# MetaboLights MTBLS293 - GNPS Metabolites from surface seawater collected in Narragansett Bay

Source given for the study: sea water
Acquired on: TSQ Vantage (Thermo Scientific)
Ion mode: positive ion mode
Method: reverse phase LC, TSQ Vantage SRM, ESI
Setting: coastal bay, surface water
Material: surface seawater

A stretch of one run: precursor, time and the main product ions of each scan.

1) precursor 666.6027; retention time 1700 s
607.377 [100]
649.296 [63]
530.739 [37]
608.619 [36]
505.138 [16]
387.338 [15]
650.566 [13]
414.106 [12]
395.405 [12]
515.355 [12]

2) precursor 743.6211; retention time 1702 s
725.440 [100]
683.389 [98]
701.281 [42]
487.253 [42]
680.394 [40]
645.959 [37]
679.344 [37]
641.664 [32]
726.066 [30]
642.797 [29]

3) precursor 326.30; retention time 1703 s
232.972 [100]
284.131 [47]
308.185 [37]
229.067 [36]
215.036 [35]
228.130 [35]
250.993 [32]
309.195 [25]
95.100 [18]
281.130 [17]

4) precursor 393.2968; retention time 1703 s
281.060 [100]
375.158 [13]
376.281 [5]
357.380 [5]
232.191 [5]
365.884 [4]
349.423 [4]
275.237 [4]
324.983 [4]
181.139 [3]

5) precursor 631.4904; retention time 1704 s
319.212 [100]
375.259 [45]
613.452 [8]
614.285 [8]
612.847 [6]
504.490 [6]
563.449 [5]
571.458 [4]
463.329 [3]
596.038 [3]

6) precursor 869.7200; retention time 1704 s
613.365 [100]
811.470 [75]
809.450 [54]
691.307 [20]
551.688 [18]
319.132 [18]
806.501 [17]
573.439 [17]
475.401 [16]
783.906 [15]

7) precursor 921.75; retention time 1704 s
861.546 [100]
639.813 [51]
801.469 [45]
861.016 [43]
319.255 [39]
886.063 [37]
846.952 [35]
593.086 [27]
806.716 [24]
723.589 [24]

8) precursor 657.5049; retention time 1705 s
319.194 [100]
375.243 [32]
597.391 [20]
639.499 [16]
575.266 [7]
320.202 [6]
452.474 [6]
285.260 [6]
525.190 [6]
622.192 [6]

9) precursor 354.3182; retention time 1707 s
313.133 [100]
314.218 [87]
331.046 [34]
332.041 [30]
295.136 [9]
296.273 [7]
128.964 [2]

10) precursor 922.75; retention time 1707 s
639.507 [100]
319.225 [31]
862.713 [22]
625.418 [8]
893.412 [5]
786.308 [5]
359.307 [4]
854.502 [4]
592.850 [4]
875.737 [4]

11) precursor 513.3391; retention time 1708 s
495.353 [100]
481.284 [30]
385.302 [23]
445.543 [20]
471.971 [18]
470.315 [17]
494.452 [16]
365.356 [15]
314.367 [15]
431.236 [14]

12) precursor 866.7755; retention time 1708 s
806.522 [100]
746.595 [28]
848.451 [22]
593.485 [20]
413.039 [13]
808.462 [12]
805.265 [12]
745.471 [10]
798.216 [9]
697.320 [8]

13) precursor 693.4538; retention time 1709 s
505.269 [100]
437.217 [69]
633.438 [24]
624.766 [13]
675.387 [9]
573.662 [9]
227.187 [8]
211.188 [8]
556.784 [8]
491.425 [7]

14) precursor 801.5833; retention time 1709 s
545.435 [100]
505.484 [32]
613.646 [32]
544.371 [15]
732.920 [14]
719.437 [12]
766.464 [12]
783.191 [11]
741.498 [11]
673.286 [9]

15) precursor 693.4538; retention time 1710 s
506.376 [100]
437.254 [87]
505.397 [77]
438.218 [54]
634.045 [36]
612.339 [33]
676.352 [32]
574.565 [26]
633.520 [19]
578.358 [18]

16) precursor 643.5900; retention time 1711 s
625.360 [100]
626.341 [66]
583.230 [61]
615.616 [59]
597.180 [43]
506.738 [37]
561.808 [37]
424.660 [31]
483.246 [31]
489.128 [31]

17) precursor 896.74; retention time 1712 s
639.429 [100]
613.468 [72]
319.249 [43]
776.331 [5]
838.482 [4]
836.537 [4]
599.391 [3]
763.286 [3]
621.333 [3]
759.889 [3]

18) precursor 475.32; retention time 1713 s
457.378 [100]
432.313 [45]
414.383 [34]
433.277 [22]
415.267 [20]
458.269 [20]
431.245 [14]
456.200 [13]
392.312 [12]
362.336 [10]

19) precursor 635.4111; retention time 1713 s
498.685 [100]
575.437 [61]
491.346 [56]
505.431 [53]
566.612 [46]
379.065 [37]
461.299 [31]
430.743 [30]
447.371 [24]
617.414 [22]

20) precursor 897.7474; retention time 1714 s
641.458 [100]
615.468 [51]
613.474 [40]
319.194 [19]
321.203 [18]
642.595 [7]
601.493 [4]
640.592 [4]
616.526 [4]
614.378 [4]

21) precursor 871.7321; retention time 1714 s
615.491 [100]
321.238 [38]
616.552 [11]
614.990 [6]
573.463 [6]
735.916 [5]
686.677 [5]
614.428 [5]
599.739 [4]
854.314 [4]

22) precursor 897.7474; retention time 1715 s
642.564 [100]
614.496 [45]
616.462 [43]
641.883 [39]
321.331 [23]
319.390 [23]
615.566 [19]
322.132 [19]
641.286 [16]
613.516 [16]

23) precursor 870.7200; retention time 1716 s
613.488 [100]
319.273 [38]
558.240 [5]
684.122 [5]
734.905 [4]
823.935 [4]
841.513 [4]
551.591 [4]
763.984 [3]
762.469 [3]

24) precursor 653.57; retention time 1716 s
383.414 [100]
593.257 [97]
635.169 [58]
351.231 [50]
355.415 [43]
636.267 [36]
617.368 [34]
584.685 [34]
579.093 [34]
606.706 [32]

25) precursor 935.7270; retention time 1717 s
875.415 [100]
755.377 [12]
638.609 [11]
635.670 [9]
815.125 [8]
695.515 [8]
652.569 [7]
619.320 [6]
795.420 [6]
616.317 [6]

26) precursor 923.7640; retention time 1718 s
641.472 [100]
639.400 [47]
319.315 [26]
627.523 [7]
625.473 [7]
321.230 [7]
640.500 [6]
667.565 [4]
611.618 [3]
804.673 [3]

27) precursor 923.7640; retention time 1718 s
642.488 [100]
640.459 [86]
641.504 [66]
639.519 [26]
319.190 [16]
321.291 [11]
320.191 [8]
629.761 [7]
788.370 [6]
741.436 [6]

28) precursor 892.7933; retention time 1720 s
833.504 [100]
619.389 [13]
577.385 [12]
832.832 [11]
773.320 [10]
857.267 [10]
734.650 [7]
591.747 [7]
436.172 [7]
834.667 [6]

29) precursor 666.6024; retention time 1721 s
607.538 [100]
606.487 [60]
530.711 [47]
631.102 [43]
648.423 [35]
491.326 [35]
583.209 [34]
404.365 [30]
551.283 [25]
498.569 [24]

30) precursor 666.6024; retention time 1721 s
607.427 [100]
649.257 [29]
586.393 [25]
530.573 [21]
639.440 [20]
608.281 [20]
650.830 [16]
621.354 [14]
277.160 [14]
531.374 [13]

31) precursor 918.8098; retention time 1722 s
900.693 [100]
900.105 [92]
901.598 [72]
634.225 [64]
850.787 [53]
645.893 [53]
477.123 [48]
858.710 [42]
769.715 [38]
889.051 [35]

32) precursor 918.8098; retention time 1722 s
859.397 [100]
619.511 [74]
603.518 [46]
883.672 [38]
601.784 [37]
900.858 [35]
875.641 [35]
623.661 [35]
851.444 [31]
799.526 [27]

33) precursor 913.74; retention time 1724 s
656.608 [100]
614.448 [69]
615.591 [51]
616.371 [37]
629.334 [17]
655.638 [17]
776.642 [14]
895.831 [14]
627.500 [10]
895.260 [9]

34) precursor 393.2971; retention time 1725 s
281.192 [100]
375.333 [20]
325.261 [13]
347.212 [11]
378.387 [10]
365.398 [7]
335.208 [6]
262.316 [6]
352.300 [5]
277.093 [5]

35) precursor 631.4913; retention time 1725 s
319.215 [100]
562.812 [61]
613.278 [43]
375.380 [34]
549.568 [19]
320.367 [17]
496.154 [16]
464.225 [14]
485.375 [13]
589.502 [13]

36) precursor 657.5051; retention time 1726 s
319.182 [100]
375.309 [48]
639.411 [28]
613.626 [12]
563.453 [11]
598.700 [10]
640.412 [10]
638.899 [8]
589.682 [8]
486.136 [8]

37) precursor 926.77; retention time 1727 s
641.525 [100]
642.525 [37]
629.573 [35]
643.500 [29]
319.216 [22]
669.682 [19]
640.281 [16]
766.038 [12]
640.923 [11]
668.979 [11]

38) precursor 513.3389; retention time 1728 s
495.317 [100]
496.427 [30]
346.324 [29]
335.239 [23]
431.115 [23]
333.008 [22]
302.972 [20]
504.404 [20]
453.089 [20]
425.475 [16]

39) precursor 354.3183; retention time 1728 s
314.210 [100]
313.153 [59]
332.036 [35]
330.991 [20]
296.303 [6]
295.180 [5]
337.092 [4]
320.226 [3]
274.187 [2]
272.177 [2]

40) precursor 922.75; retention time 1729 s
639.422 [100]
319.272 [19]
862.474 [13]
786.409 [7]
802.290 [4]
718.845 [4]
602.489 [3]
516.577 [3]
661.355 [3]
359.294 [3]

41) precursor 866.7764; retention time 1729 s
806.542 [100]
808.415 [15]
730.531 [15]
593.399 [12]
807.893 [10]
746.372 [9]
805.312 [8]
598.534 [8]
758.640 [5]
594.640 [5]

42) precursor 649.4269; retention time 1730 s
505.469 [100]
461.509 [46]
491.302 [45]
589.334 [41]
393.288 [36]
475.420 [36]
631.330 [26]
591.400 [14]
566.494 [13]
649.425 [12]

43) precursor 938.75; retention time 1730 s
641.420 [100]
655.529 [82]
639.528 [53]
653.503 [51]
878.517 [22]
640.432 [10]
877.511 [8]
654.515 [7]
669.764 [6]
457.022 [6]

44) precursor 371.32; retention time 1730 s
258.944 [100]
128.905 [55]
146.905 [53]
240.838 [40]
354.967 [24]
354.245 [18]
254.953 [13]
353.231 [11]
329.157 [10]
290.282 [5]

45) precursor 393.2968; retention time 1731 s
282.169 [100]
281.041 [94]
376.325 [76]
353.090 [55]
357.955 [53]
377.294 [43]
323.002 [37]
352.135 [36]
307.156 [22]
334.238 [19]

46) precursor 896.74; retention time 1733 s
639.453 [100]
613.510 [47]
319.254 [33]
577.472 [7]
836.390 [4]
641.694 [3]
877.887 [2]
599.431 [2]

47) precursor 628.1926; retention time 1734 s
609.203 [100]
371.029 [67]
610.352 [64]
374.433 [35]
355.266 [31]
592.502 [31]
390.123 [29]
207.141 [28]
266.916 [26]
330.923 [22]

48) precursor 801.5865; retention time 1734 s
801.576 [100]
545.307 [27]
613.387 [10]
505.295 [9]
319.210 [8]
685.641 [6]
463.428 [6]
643.442 [4]
253.067 [4]
519.788 [3]

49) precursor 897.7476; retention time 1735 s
641.462 [100]
615.477 [38]
613.471 [25]
321.158 [18]
319.272 [18]
599.490 [7]
642.511 [6]
640.480 [5]
320.211 [4]
614.503 [4]

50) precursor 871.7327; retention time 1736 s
615.563 [100]
321.255 [21]
614.979 [10]
616.403 [10]
320.256 [5]
573.449 [4]
765.077 [4]
613.409 [4]
319.158 [3]
674.811 [3]

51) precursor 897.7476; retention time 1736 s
642.505 [100]
641.559 [51]
616.408 [37]
614.447 [31]
615.591 [22]
319.147 [18]
321.310 [11]
322.276 [11]
643.505 [8]
320.146 [8]

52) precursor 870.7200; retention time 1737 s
613.438 [100]
319.325 [29]
614.431 [9]
810.311 [7]
587.456 [6]
551.618 [3]
293.186 [3]
788.220 [2]
744.256 [2]
802.565 [2]

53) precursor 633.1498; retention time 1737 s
614.353 [100]
615.403 [91]
573.197 [78]
497.118 [56]
375.762 [54]
319.293 [43]
507.157 [39]
572.477 [34]
377.414 [31]
520.245 [30]

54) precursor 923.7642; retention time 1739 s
641.478 [100]
639.466 [61]
319.287 [20]
321.060 [11]
667.484 [7]
627.585 [5]
640.389 [5]
923.775 [3]
625.480 [3]
906.428 [3]

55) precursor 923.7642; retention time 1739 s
642.525 [100]
640.522 [66]
641.500 [42]
639.342 [17]
319.200 [16]
320.185 [11]
321.172 [9]
668.640 [9]
628.037 [6]
907.418 [5]

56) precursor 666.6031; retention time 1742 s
606.259 [100]
530.463 [87]
607.453 [69]
631.660 [41]
620.060 [37]
648.353 [36]
610.318 [34]
430.795 [28]
582.604 [26]
649.589 [23]

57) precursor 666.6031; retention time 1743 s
607.305 [100]
530.672 [37]
649.365 [20]
547.525 [20]
624.238 [18]
548.372 [17]
584.343 [16]
648.862 [14]
599.509 [14]
650.458 [11]

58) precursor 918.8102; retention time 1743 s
859.447 [100]
619.504 [50]
901.577 [21]
603.680 [15]
901.030 [15]
647.443 [14]
601.618 [13]
799.631 [13]
902.790 [12]
663.364 [11]

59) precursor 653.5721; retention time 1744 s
383.363 [100]
516.791 [75]
219.196 [57]
359.153 [45]
396.786 [40]
401.376 [38]
201.059 [33]
585.631 [31]
593.406 [30]
635.700 [30]

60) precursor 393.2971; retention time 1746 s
281.250 [100]
375.148 [11]
376.169 [8]
365.240 [8]
311.109 [6]
372.198 [4]
350.433 [3]
211.258 [3]
257.068 [3]
353.086 [3]

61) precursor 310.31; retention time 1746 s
228.232 [100]
141.986 [92]
198.169 [64]
128.057 [63]
226.156 [61]
254.308 [58]
184.088 [57]
212.184 [50]
156.122 [48]
247.246 [48]

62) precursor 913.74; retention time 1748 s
656.545 [100]
614.473 [66]
655.625 [61]
657.486 [34]
616.175 [32]
615.426 [30]
613.550 [24]
844.695 [14]
612.966 [13]
601.322 [11]

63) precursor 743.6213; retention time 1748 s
487.295 [100]
613.451 [99]
683.323 [64]
685.682 [48]
489.250 [43]
501.176 [43]
708.126 [42]
728.664 [34]
725.807 [33]
389.426 [33]

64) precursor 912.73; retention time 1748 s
655.511 [100]
613.440 [70]
615.482 [63]
627.465 [19]
653.518 [12]
319.350 [12]
654.659 [12]
616.731 [11]
641.513 [11]
629.458 [8]

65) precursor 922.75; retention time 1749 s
639.446 [100]
319.106 [17]
862.473 [7]
640.502 [3]
877.861 [3]
625.695 [3]
887.000 [2]
802.496 [2]
854.599 [2]
617.819 [2]

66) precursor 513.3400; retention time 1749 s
495.282 [100]
496.101 [76]
444.886 [34]
346.280 [27]
486.353 [26]
455.394 [25]
247.070 [20]
457.013 [20]
494.580 [19]
467.241 [15]

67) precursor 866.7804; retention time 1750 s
806.490 [100]
808.327 [26]
849.333 [18]
746.897 [13]
829.980 [10]
848.544 [8]
555.809 [8]
593.540 [7]
584.653 [6]
575.490 [6]

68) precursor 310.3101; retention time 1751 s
242.805 [100]
294.325 [91]
142.031 [88]
248.250 [87]
241.123 [81]
142.943 [75]
255.320 [75]
227.052 [67]
229.247 [56]
157.089 [55]

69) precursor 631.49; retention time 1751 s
319.229 [100]
375.207 [88]
613.253 [63]
571.484 [62]
614.446 [47]
444.356 [26]
562.759 [26]
485.013 [25]
395.132 [22]
599.376 [19]

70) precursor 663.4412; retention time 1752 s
475.278 [100]
505.269 [92]
407.244 [91]
607.279 [74]
551.212 [48]
603.284 [44]
645.357 [40]
491.329 [38]
646.139 [24]
351.294 [20]

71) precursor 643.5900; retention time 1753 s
625.458 [100]
407.170 [73]
393.397 [70]
615.346 [63]
599.096 [58]
438.919 [52]
579.628 [50]
533.055 [48]
476.725 [39]
521.582 [39]

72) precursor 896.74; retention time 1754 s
639.489 [100]
613.491 [55]
319.196 [43]
599.776 [5]
836.580 [3]
878.279 [3]
835.904 [2]

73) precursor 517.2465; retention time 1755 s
499.264 [100]
449.106 [47]
471.161 [42]
498.456 [35]
399.196 [26]
418.191 [26]
313.154 [25]
380.695 [24]
448.390 [24]
422.898 [18]

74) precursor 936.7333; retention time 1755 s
641.445 [100]
639.550 [60]
655.543 [56]
653.486 [28]
802.821 [11]
654.010 [11]
878.449 [10]
640.539 [7]
319.259 [6]
880.140 [6]

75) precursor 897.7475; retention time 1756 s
641.445 [100]
615.466 [51]
319.149 [31]
613.413 [28]
321.162 [19]
640.590 [10]
614.505 [8]
642.533 [8]
599.656 [7]
616.557 [5]

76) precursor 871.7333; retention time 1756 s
615.501 [100]
321.208 [19]
573.492 [6]
614.521 [6]
616.358 [5]
551.493 [4]

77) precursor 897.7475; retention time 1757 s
642.510 [100]
641.459 [49]
616.501 [41]
614.472 [22]
319.120 [19]
643.587 [19]
615.599 [16]
613.434 [15]
321.349 [12]
617.315 [4]

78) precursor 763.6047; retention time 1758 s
393.271 [100]
703.422 [54]
643.418 [14]
604.449 [4]
745.519 [4]
656.608 [4]
652.189 [4]
591.325 [3]
573.117 [3]
600.244 [3]

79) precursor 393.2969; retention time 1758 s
281.129 [100]
282.172 [73]
312.263 [6]
349.865 [4]
376.316 [4]
242.080 [4]
288.000 [3]
227.078 [3]
331.157 [3]
353.420 [2]

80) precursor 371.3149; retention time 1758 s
258.989 [100]
128.903 [60]
146.933 [60]
240.804 [38]
110.868 [13]
329.307 [3]
355.030 [3]

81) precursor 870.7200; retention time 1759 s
613.498 [100]
319.196 [43]
614.523 [9]
734.722 [5]
812.478 [5]
824.033 [3]
551.281 [2]
804.696 [2]
574.402 [2]
612.114 [2]

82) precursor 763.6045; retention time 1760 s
393.257 [100]
394.320 [80]
704.423 [14]
644.168 [5]
705.482 [5]
644.995 [4]
746.659 [4]
730.653 [3]
584.398 [3]
603.294 [3]

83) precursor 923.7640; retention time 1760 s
641.481 [100]
639.425 [54]
319.240 [23]
625.426 [11]
640.462 [11]
864.441 [9]
627.432 [8]
642.280 [7]
667.632 [6]
321.219 [4]

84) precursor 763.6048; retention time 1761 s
394.245 [100]
705.367 [68]
393.327 [53]
395.371 [52]
747.248 [16]
585.483 [9]
658.505 [7]
529.219 [6]
606.152 [6]
659.350 [5]

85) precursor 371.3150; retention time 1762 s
259.019 [100]
146.882 [68]
128.918 [65]
259.935 [46]
240.918 [36]
241.918 [15]
110.945 [13]
147.959 [12]
129.964 [11]
111.910 [4]

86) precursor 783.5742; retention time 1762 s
393.230 [100]
413.242 [42]
663.916 [17]
722.983 [16]
765.603 [12]
556.573 [10]
674.653 [7]
625.524 [6]
764.483 [6]
610.838 [6]

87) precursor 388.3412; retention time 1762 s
371.015 [100]
346.378 [67]
342.093 [31]
370.219 [25]
261.137 [24]
328.962 [22]
331.041 [20]
215.260 [19]
296.331 [18]
277.112 [15]

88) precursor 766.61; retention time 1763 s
706.377 [100]
395.285 [88]
394.397 [64]
708.399 [21]
396.426 [20]
748.386 [18]
630.585 [17]
646.242 [15]
684.530 [11]
393.460 [11]

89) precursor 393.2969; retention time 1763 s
282.180 [100]
283.116 [85]
281.187 [44]
377.351 [19]
322.119 [7]
310.012 [6]
201.079 [5]
380.768 [5]
327.051 [5]
386.439 [4]

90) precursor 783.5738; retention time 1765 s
393.351 [100]
394.279 [46]
413.136 [19]
766.344 [17]
414.163 [15]
511.221 [12]
539.317 [12]
352.228 [9]
523.469 [8]
666.566 [8]

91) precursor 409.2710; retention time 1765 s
391.143 [100]
341.066 [67]
281.161 [61]
368.067 [37]
363.046 [32]
316.333 [29]
325.279 [20]
365.341 [19]
391.886 [15]
346.998 [15]

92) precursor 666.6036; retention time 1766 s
607.460 [100]
606.321 [44]
598.671 [32]
462.851 [29]
547.169 [25]
394.676 [25]
622.158 [23]
504.661 [22]
546.237 [18]
577.234 [16]

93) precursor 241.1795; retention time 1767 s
223.116 [100]
128.972 [49]
200.122 [21]
198.980 [18]
141.162 [17]
110.969 [16]
185.030 [15]
195.030 [12]
181.971 [12]
133.064 [11]

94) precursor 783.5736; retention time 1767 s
559.337 [100]
394.306 [13]
551.237 [10]
395.286 [10]
665.457 [9]
529.268 [7]
575.254 [7]
655.608 [7]
716.908 [6]
767.189 [5]

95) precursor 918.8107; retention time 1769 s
883.561 [100]
619.659 [99]
900.458 [96]
732.649 [93]
798.388 [81]
901.403 [80]
843.810 [77]
623.487 [63]
660.624 [55]
850.103 [53]

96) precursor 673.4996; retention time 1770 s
319.248 [100]
375.245 [85]
377.232 [16]
655.529 [14]
395.322 [12]
376.419 [10]
613.232 [9]
627.282 [9]
458.529 [7]
394.160 [7]

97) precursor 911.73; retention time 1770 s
614.510 [100]
613.488 [74]
654.582 [52]
653.520 [27]
655.551 [24]
615.593 [24]
625.650 [23]
513.379 [22]
875.035 [13]
626.827 [13]

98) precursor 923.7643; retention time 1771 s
642.466 [100]
640.444 [66]
641.541 [31]
639.522 [23]
628.422 [13]
320.054 [12]
321.232 [11]
319.177 [9]
322.014 [9]
865.366 [5]

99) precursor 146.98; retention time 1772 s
129.081 [100]
105.080 [4]
123.834 [3]
69.053 [3]
119.078 [3]

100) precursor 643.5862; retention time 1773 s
625.349 [100]
506.903 [71]
393.251 [69]
628.273 [62]
584.261 [57]
597.220 [49]
331.282 [45]
465.120 [44]
625.849 [39]
538.174 [39]

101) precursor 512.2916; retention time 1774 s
495.254 [100]
494.319 [24]
493.540 [13]
437.095 [9]
333.125 [7]
334.092 [7]
284.169 [7]
452.322 [6]
407.364 [6]
406.121 [5]

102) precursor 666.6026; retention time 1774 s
607.373 [100]
649.376 [72]
650.517 [37]
530.609 [36]
547.501 [33]
474.682 [31]
598.730 [29]
608.225 [29]
606.373 [27]
567.381 [24]

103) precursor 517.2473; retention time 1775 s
489.393 [100]
498.337 [93]
499.459 [73]
498.955 [55]
473.255 [48]
367.166 [43]
308.761 [34]
481.413 [33]
347.348 [30]
411.180 [28]

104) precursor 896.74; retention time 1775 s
639.477 [100]
613.431 [69]
319.230 [50]
599.537 [7]
615.390 [3]
715.271 [3]

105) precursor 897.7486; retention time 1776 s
641.444 [100]
615.395 [33]
613.451 [28]
319.124 [20]
321.335 [9]
642.352 [9]
599.523 [7]
616.275 [6]
640.469 [6]
614.315 [5]

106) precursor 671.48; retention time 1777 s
375.174 [100]
319.098 [64]
393.349 [43]
653.459 [19]
611.349 [11]
654.328 [9]
300.991 [7]
509.178 [6]
503.346 [5]
473.452 [5]

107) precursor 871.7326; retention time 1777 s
615.393 [100]
321.304 [30]
616.228 [6]
614.571 [6]
812.563 [5]
573.457 [4]
854.435 [4]
551.507 [3]
405.049 [2]
682.806 [2]

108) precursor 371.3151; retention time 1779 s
258.948 [100]
146.857 [65]
128.915 [56]
240.837 [32]
110.894 [12]

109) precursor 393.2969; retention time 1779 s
281.087 [100]
282.141 [39]
376.176 [5]
377.291 [3]
366.268 [3]
287.255 [2]
379.129 [2]

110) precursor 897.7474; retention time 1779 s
642.503 [100]
641.584 [65]
615.485 [58]
616.479 [48]
614.451 [40]
319.308 [24]
321.281 [22]
320.263 [20]
643.394 [8]
617.768 [7]

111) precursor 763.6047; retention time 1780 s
393.258 [100]
394.337 [75]
704.567 [15]
678.879 [10]
728.101 [9]
696.571 [8]
658.354 [7]
708.731 [7]
645.405 [5]
434.076 [5]

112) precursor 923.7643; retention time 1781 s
641.480 [100]
639.481 [55]
319.216 [29]
321.320 [10]
640.381 [8]
625.582 [8]
667.596 [5]
878.263 [5]
654.485 [3]
808.374 [3]

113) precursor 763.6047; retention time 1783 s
705.481 [100]
394.227 [63]
645.509 [30]
617.414 [22]
658.953 [22]
656.949 [21]
658.163 [19]
747.309 [19]
481.503 [18]
721.328 [17]

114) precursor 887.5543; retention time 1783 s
868.646 [100]
818.574 [87]
781.705 [75]
750.460 [71]
341.318 [70]
630.480 [70]
533.557 [67]
629.408 [59]
842.971 [55]
588.843 [54]

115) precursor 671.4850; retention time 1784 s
375.265 [100]
319.176 [95]
376.193 [42]
320.296 [25]
654.551 [21]
394.320 [11]
641.794 [9]
460.298 [7]
439.901 [6]
439.135 [6]

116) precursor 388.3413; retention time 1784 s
371.207 [100]
370.359 [62]
306.100 [51]
361.392 [30]
290.286 [23]
298.982 [22]
327.187 [21]
320.084 [21]
259.037 [20]
331.121 [18]

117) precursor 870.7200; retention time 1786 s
613.556 [100]
319.145 [27]
823.841 [14]
682.481 [6]
748.517 [6]
802.659 [6]
544.344 [4]
764.484 [4]
360.408 [4]
449.309 [3]

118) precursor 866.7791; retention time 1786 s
806.693 [100]
746.607 [48]
806.189 [27]
808.520 [23]
577.361 [20]
593.064 [16]
686.000 [16]
798.396 [15]
776.226 [13]
777.963 [13]
